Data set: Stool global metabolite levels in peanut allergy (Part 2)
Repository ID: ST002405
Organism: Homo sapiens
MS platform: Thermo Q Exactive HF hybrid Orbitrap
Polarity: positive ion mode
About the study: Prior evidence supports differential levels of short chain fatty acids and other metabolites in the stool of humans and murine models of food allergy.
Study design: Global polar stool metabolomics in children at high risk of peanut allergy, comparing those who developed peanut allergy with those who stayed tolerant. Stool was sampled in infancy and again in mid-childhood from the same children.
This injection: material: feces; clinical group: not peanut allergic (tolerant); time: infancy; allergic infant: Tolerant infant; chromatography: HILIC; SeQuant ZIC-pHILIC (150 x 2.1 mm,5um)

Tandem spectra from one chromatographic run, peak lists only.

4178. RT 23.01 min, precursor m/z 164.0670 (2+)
56.1265: 1
58.6364: 1
64.4165: 1
70.6989: 1
77.9113: 1
77.9426: 2
77.9583: 1
77.9639: 2
78.0597: 1
82.0145: 22
85.2146: 1
86.3643: 1
89.0478: 1
93.5197: 1
96.2291: 1
100.0249: 100
118.0353: 35
121.7877: 1
123.0405: 10
132.0433: 1
141.0517: 5

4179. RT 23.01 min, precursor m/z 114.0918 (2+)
54.1312: 1
55.0550: 1
58.9389: 1
64.4201: 1
69.0709: 6
69.1161: 1
72.0035: 1
74.9305: 1
74.9551: 1
75.1030: 1
75.1255: 1
75.1759: 1
77.9473: 1
78.2237: 1
78.2974: 1
78.3853: 1
78.4026: 1
78.4078: 1
78.4174: 1
79.0550: 7
81.6945: 1
81.8449: 1
81.9289: 1
81.9356: 1
85.5188: 1
85.6668: 1
89.7295: 1
90.6349: 1
93.8495: 1
96.0814: 5
97.0659: 1
98.4843: 1
99.6676: 1
107.8865: 1
114.0917: 100
131.3867: 1

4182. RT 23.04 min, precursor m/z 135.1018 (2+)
53.9954: 11
58.9365: 12
59.0501: 17
64.4152: 15
66.5242: 15
69.2715: 13
69.2789: 14
69.2885: 17
69.8755: 13
72.1472: 13
72.1825: 17
72.2054: 25
73.0657: 100
75.2747: 13
75.2997: 21
75.3103: 19
75.6494: 14
78.5362: 16
78.5625: 12
78.6201: 22
78.6954: 13
78.7246: 14
82.1130: 14
82.1363: 15
85.9004: 12
85.9298: 16
85.9929: 13
89.9269: 15
107.8829: 18
109.5387: 13
131.7919: 13
138.5636: 17
153.7280: 18

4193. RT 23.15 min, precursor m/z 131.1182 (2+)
51.9497: 3
66.6102: 3
69.3718: 3
70.6961: 3
72.0451: 7
72.0816: 65
72.2792: 6
72.2842: 4
75.2649: 3
75.3865: 4
75.3910: 5
78.4906: 3
78.5166: 3
78.5217: 3
78.5425: 3
78.6303: 4
78.6798: 3
78.7033: 6
78.7087: 4
82.0726: 4
82.1000: 3
82.1657: 3
82.1706: 3
82.1781: 4
82.2442: 5
85.9402: 4
85.9455: 4
89.8165: 4
89.8478: 4
89.9115: 4
90.0769: 4
94.4157: 5
94.4231: 3
114.0917: 100
121.7909: 5
131.1183: 19

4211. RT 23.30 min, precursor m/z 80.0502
53.0394: 1
80.0502: 100

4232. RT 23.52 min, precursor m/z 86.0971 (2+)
58.9383: 1
66.4568: 1
69.0707: 6
69.1158: 1
69.2450: 1
72.0698: 1
72.1073: 1
72.1880: 1
72.2027: 1
75.2097: 1
77.8338: 1
78.4434: 1
78.4683: 1
78.5649: 1
86.0971: 100
103.7241: 1
103.9299: 1

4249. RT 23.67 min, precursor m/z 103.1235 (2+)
63.9416: 1
69.0706: 8
69.2228: 1
69.2850: 1
72.1351: 1
75.2099: 1
75.2355: 1
75.2729: 1
75.2971: 1
78.5400: 1
78.6353: 1
85.9750: 1
86.0971: 100
89.8792: 1
94.2076: 1
96.2268: 1
107.8788: 1

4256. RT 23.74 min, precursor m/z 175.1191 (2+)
60.0565: 33
61.4732: 2
69.2234: 2
70.0659: 72
72.0816: 2
72.2403: 2
75.3478: 2
77.8134: 2
78.5418: 3
78.5657: 2
78.6538: 2
78.6602: 2
78.7047: 2
78.7848: 2
82.0697: 2
85.8409: 2
85.8684: 2
86.0878: 2
86.0968: 10
86.3626: 3
89.9066: 2
89.9278: 2
94.2602: 2
94.3270: 2
96.2254: 2
112.0880: 2
116.0710: 26
121.7792: 2
121.7884: 2
130.0975: 11
131.8074: 2
153.7392: 2
157.1084: 2
158.0929: 17
158.1184: 2
175.1191: 100

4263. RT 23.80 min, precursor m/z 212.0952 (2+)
58.0660: 5
59.0501: 1
72.0816: 4
88.0763: 2
90.0919: 3
123.0114: 3
168.0693: 1
212.0952: 100

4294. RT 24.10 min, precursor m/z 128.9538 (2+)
50.3301: 3
58.9383: 3
61.5560: 2
62.9826: 16
69.3199: 3
70.6990: 2
72.2411: 3
75.3234: 3
75.3737: 3
78.7159: 3
82.0329: 3
89.9901: 2
90.0668: 3
107.8817: 4
110.1910: 3
115.3704: 2
121.7920: 3
128.9537: 100
139.0778: 2

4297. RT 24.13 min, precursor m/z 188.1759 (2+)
54.1246: 2
56.9653: 2
58.0662: 4
66.5466: 2
67.5018: 2
69.2807: 2
72.0816: 100
72.1978: 3
72.2524: 3
72.2952: 3
72.3207: 2
75.2283: 4
75.2330: 3
75.3029: 2
75.4286: 2
75.7650: 2
77.9403: 4
78.5331: 4
78.5591: 2
78.6617: 2
78.7234: 3
78.7471: 3
78.7634: 2
82.2897: 2
86.0963: 3
94.3475: 2
96.2228: 3
100.0761: 57
109.4430: 2
117.1026: 14
121.7825: 3
131.7072: 3
171.1491: 47
181.5135: 2
185.6508: 2
188.1759: 82

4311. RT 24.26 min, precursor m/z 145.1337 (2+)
60.0453: 5
62.9298: 2
66.4966: 2
69.0707: 12
72.0452: 11
72.0814: 2
72.1505: 2
72.1979: 1
72.2112: 2
72.2551: 2
75.2521: 3
75.3024: 2
75.3169: 1
77.7771: 2
78.5579: 2
78.5810: 2
78.6364: 1
78.7084: 2
78.7623: 1
82.0856: 2
82.1111: 1
82.1697: 2
85.8577: 2
85.8843: 2
86.0607: 3
86.0971: 100
89.9236: 2
94.4297: 2
107.8758: 2
121.7800: 2
121.9662: 2
128.1071: 71
131.7388: 2
145.1336: 69
153.6515: 1
160.6676: 1

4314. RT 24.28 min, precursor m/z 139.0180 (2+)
56.9656: 100
58.9346: 15
64.4143: 20
66.0098: 20
71.5320: 17
71.6162: 15
71.6205: 16
74.6066: 16
74.6513: 17
74.7673: 17
77.8662: 19
77.9083: 15
77.9315: 23
77.9413: 24
77.9797: 24
77.9856: 18
78.0094: 15
78.0499: 14
81.3921: 18
81.4327: 16
81.4844: 25
81.4900: 15
85.2310: 35
85.2366: 18
85.2889: 16
89.1545: 14
89.2418: 20
93.5430: 18
96.2240: 22
98.1623: 16
103.0429: 14
107.8773: 18
120.5156: 17
121.7842: 16
131.9629: 15
159.0662: 17

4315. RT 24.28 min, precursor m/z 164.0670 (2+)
54.1283: 1
69.0705: 1
69.1463: 1
71.8311: 1
71.9774: 1
71.9817: 1
75.0760: 1
75.1614: 1
77.8333: 1
77.9445: 2
78.2082: 2
78.2737: 1
78.3304: 1
78.3565: 1
78.3796: 1
78.4421: 1
81.7927: 1
82.0145: 24
85.7357: 2
86.3666: 2
95.0287: 1
99.5924: 1
99.5999: 1
100.0249: 100
103.6260: 1
118.0351: 33
121.7880: 1
123.0407: 13
141.0511: 5
153.1392: 2
158.5078: 1
159.0746: 1
166.1621: 1
179.6248: 1
180.6924: 1
184.4775: 1

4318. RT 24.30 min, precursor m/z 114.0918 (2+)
55.0550: 1
63.9862: 1
66.5771: 1
68.0503: 2
69.0706: 4
70.6931: 1
72.0765: 1
72.0811: 1
72.0979: 1
75.2168: 1
75.3522: 1
77.9408: 1
78.4425: 1
78.5290: 1
79.0549: 8
82.0364: 1
86.3633: 1
89.8159: 1
89.9425: 1
94.1678: 1
94.9169: 1
96.0812: 5
97.0655: 1
100.2390: 1
103.7934: 1
103.8903: 1
107.8754: 1
109.4856: 1
114.0917: 100
121.7858: 1
131.7238: 1
131.7359: 1

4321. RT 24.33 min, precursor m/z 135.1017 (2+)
51.7420: 18
59.0499: 17
60.3202: 15
69.2966: 19
69.3591: 18
73.0656: 100
77.9465: 25
78.5317: 18
78.5614: 21
78.5784: 21
78.6000: 23
78.6139: 18
78.6244: 18
78.7064: 22
78.7966: 16
79.7554: 18
82.0981: 21
82.1131: 18
85.9142: 18
98.9984: 18
99.4345: 18
107.8879: 20
115.1026: 21
131.7136: 22
131.7255: 23

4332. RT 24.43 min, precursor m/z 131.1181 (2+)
69.2501: 4
69.3649: 5
70.6957: 4
72.0454: 5
72.0815: 65
72.1901: 4
72.2203: 5
72.2569: 4
72.2832: 4
72.2878: 4
75.2961: 5
75.3278: 6
75.3349: 4
77.7896: 4
78.6071: 5
78.6353: 5
78.6639: 3
78.7064: 4
78.7269: 3
78.8419: 4
82.0929: 5
85.9507: 4
85.9766: 4
94.2841: 4
106.4507: 4
113.1003: 3
114.0917: 100
121.7922: 4
131.1183: 21

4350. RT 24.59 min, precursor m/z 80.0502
53.0394: 2
80.0502: 100

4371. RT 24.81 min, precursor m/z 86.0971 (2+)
64.4136: 1
69.0706: 6
69.1600: 1
69.1640: 1
71.9972: 1
72.0267: 1
72.0761: 1
72.1347: 1
75.1175: 1
75.2318: 1
77.9388: 1
78.4749: 1
78.5923: 1
86.0971: 100
99.9212: 1

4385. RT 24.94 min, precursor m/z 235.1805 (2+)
58.0660: 5
86.0971: 100
235.1807: 43

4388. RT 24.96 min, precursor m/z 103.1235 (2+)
69.0707: 8
77.9426: 1
86.0970: 100

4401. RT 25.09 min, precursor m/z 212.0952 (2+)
58.0660: 6
59.0500: 1
72.0816: 5
88.0762: 1
90.0919: 3
123.0111: 4
168.0692: 1
212.0952: 100

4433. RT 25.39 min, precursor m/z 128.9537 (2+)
59.7864: 1
61.9746: 1
62.9826: 20
66.4898: 1
69.1616: 1
72.3039: 1
72.3089: 1
75.3661: 1
75.4488: 1
77.9404: 1
78.4393: 2
78.7398: 1
78.7625: 1
82.2471: 1
82.3063: 1
86.0629: 1
89.8236: 1
96.2236: 2
99.9946: 1
109.5383: 1
128.9536: 100

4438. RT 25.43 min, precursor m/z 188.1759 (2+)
53.3073: 2
54.1287: 3
64.4179: 3
66.5408: 3
69.2977: 3
69.3509: 3
72.0815: 100
72.1878: 4
72.2748: 3
72.2800: 3
75.2887: 4
75.3793: 4
77.8360: 3
77.9465: 4
78.7330: 4
78.7624: 3
78.7854: 3
82.1606: 3
82.1832: 4
82.2297: 4
85.7802: 4
86.0130: 4
94.2089: 3
94.4017: 3
96.2303: 3
100.0761: 51
115.0932: 3
117.1026: 14
131.8022: 3
153.7231: 4
153.7394: 4
159.0753: 4
171.1492: 50
188.1758: 68

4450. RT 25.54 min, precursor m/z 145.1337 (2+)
50.1167: 1
54.1286: 1
60.0453: 2
66.3141: 1
66.4895: 1
69.0707: 11
69.1600: 2
70.7003: 1
71.9909: 2
72.0455: 9
72.0735: 2
72.0816: 1
75.1087: 1
77.3380: 1
78.4547: 2
78.4805: 2
78.6378: 1
82.0097: 2
85.8471: 2
86.0971: 100
107.8851: 2
121.7882: 1
121.9664: 3
128.1073: 70
131.6361: 1
145.1336: 67
153.5395: 2

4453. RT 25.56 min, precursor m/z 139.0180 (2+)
53.1636: 18
56.9658: 100
61.3999: 21
71.5194: 21
71.5460: 20
71.6215: 21
74.7094: 22
74.7135: 22
77.8384: 23
77.8427: 28
77.8503: 23
77.8558: 22
77.8680: 28
77.8817: 27
77.9746: 26
78.0020: 21
78.1074: 22
78.1432: 23
86.3678: 24
103.0225: 21
105.7148: 22
121.7962: 22
132.0478: 22
134.5481: 21

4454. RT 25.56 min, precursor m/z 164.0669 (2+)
54.1309: 1
58.9387: 1
63.7290: 1
69.0438: 2
71.9399: 2
71.9449: 2
71.9495: 2
71.9539: 2
71.9604: 2
71.9711: 2
75.0321: 2
75.0377: 2
75.0426: 2
75.0472: 2
77.9456: 2
78.3395: 2
78.3444: 2
78.3497: 2
78.3638: 2
81.8771: 2
82.0145: 19
82.5557: 1
85.6399: 2
85.7050: 2
86.3693: 2
95.5322: 1
100.0248: 100
108.9869: 2
118.0351: 33
123.0407: 10
131.3575: 2
140.3216: 1
141.0513: 6
153.2154: 3
153.2303: 1
181.0311: 1

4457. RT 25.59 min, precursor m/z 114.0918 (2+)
54.1317: 1
55.0550: 1
63.9064: 1
64.0534: 1
68.0504: 1
68.9898: 1
69.0704: 7
69.4141: 1
70.7042: 1
75.3713: 1
77.9522: 1
78.5753: 1
78.6839: 1
78.8228: 1
79.0550: 8
81.8046: 1
81.9996: 1
86.0603: 1
86.3685: 1
89.8108: 1
96.0813: 4
97.0655: 1
107.8423: 1
114.0917: 100
131.8287: 1

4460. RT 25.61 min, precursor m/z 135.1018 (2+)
50.3917: 13
54.1513: 12
58.0382: 14
59.0143: 13
59.0501: 55
70.6995: 18
71.9504: 13
71.9744: 15
72.0139: 13
73.0656: 100
74.8700: 19
74.8931: 20
75.0740: 17
77.9443: 22
78.1809: 14
78.2052: 14
78.3367: 17
78.3415: 19
78.3736: 17
78.3957: 14
78.4015: 14
78.4127: 16
78.4971: 16
81.8514: 18
85.6600: 14
85.7040: 17
86.3674: 19
89.0606: 19
107.8855: 23
131.6960: 13

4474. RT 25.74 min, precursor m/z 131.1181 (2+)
58.9380: 4
64.9534: 3
66.4555: 4
70.6976: 4
72.0451: 8
72.0816: 55
72.1046: 4
72.2607: 4
75.2055: 4
75.3024: 6
75.3718: 4
75.4059: 4
77.9424: 4
78.5328: 5
78.5593: 3
78.6640: 4
78.6712: 4
78.6831: 5
78.7122: 4
82.0854: 4
82.1441: 3
85.8131: 4
85.8303: 4
85.9161: 4
85.9543: 3
85.9956: 4
86.0444: 4
86.3623: 5
86.3676: 5
94.2230: 4
94.3915: 4
94.4400: 3
99.0579: 5
104.0716: 4
114.0918: 100
131.1179: 21
